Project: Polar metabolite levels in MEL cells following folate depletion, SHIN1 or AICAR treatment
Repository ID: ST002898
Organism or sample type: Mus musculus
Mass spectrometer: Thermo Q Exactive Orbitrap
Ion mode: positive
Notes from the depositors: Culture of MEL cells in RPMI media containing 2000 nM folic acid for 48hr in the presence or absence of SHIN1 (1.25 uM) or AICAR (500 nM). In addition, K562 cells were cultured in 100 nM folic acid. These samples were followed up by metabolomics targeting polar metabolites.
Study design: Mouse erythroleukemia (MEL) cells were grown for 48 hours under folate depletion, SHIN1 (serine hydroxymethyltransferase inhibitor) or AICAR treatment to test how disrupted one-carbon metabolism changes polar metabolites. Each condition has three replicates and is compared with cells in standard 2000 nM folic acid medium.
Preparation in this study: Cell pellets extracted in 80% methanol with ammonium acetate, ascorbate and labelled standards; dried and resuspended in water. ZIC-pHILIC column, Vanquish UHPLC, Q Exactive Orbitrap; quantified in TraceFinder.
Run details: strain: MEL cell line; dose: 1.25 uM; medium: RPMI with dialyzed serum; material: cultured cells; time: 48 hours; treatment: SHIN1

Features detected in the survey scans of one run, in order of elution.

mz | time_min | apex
235.093 | 10.51 | 7.1e5
187.072 | 10.51 | 5.1e5
206.066 | 10.51 | 3.1e5
292.114 | 10.51 | 3.0e5
232.141 | 10.51 | 3.0e5
868.139 | 10.51 | 2.9e5
455.127 | 10.51 | 2.7e5
207.098 | 10.51 | 2.6e5
371.037 | 10.51 | 2.4e5
251.041 | 10.51 | 2.3e5
157.170 | 10.55 | 1.8e6
349.055 | 10.55 | 1.5e6
137.046 | 10.55 | 5.2e5
257.234 | 10.55 | 3.3e5
411.067 | 10.55 | 2.7e5
74.060 | 10.55 | 2.4e5
176.103 | 10.59 | 2.7e5
193.082 | 10.59 | 2.4e5
174.088 | 10.59 | 2.4e5
116.071 | 10.63 | 1.7e6
185.092 | 10.63 | 1.5e6
260.197 | 10.63 | 1.3e6
143.082 | 10.63 | 5.8e5
265.103 | 10.63 | 5.3e5
131.053 | 10.63 | 5.0e5
245.077 | 10.63 | 5.0e5
173.092 | 10.63 | 3.9e5
203.103 | 10.63 | 3.6e5
186.040 | 10.63 | 3.2e5
171.077 | 10.63 | 3.0e5
201.087 | 10.63 | 3.0e5
122.085 | 10.63 | 2.6e5
168.069 | 10.63 | 2.4e5
296.098 | 10.67 | 1.8e6
262.103 | 10.67 | 1.2e6
221.077 | 10.67 | 7.8e5
190.108 | 10.67 | 7.7e5
298.080 | 10.67 | 5.3e5
150.998 | 10.67 | 5.1e5
222.983 | 10.67 | 4.2e5
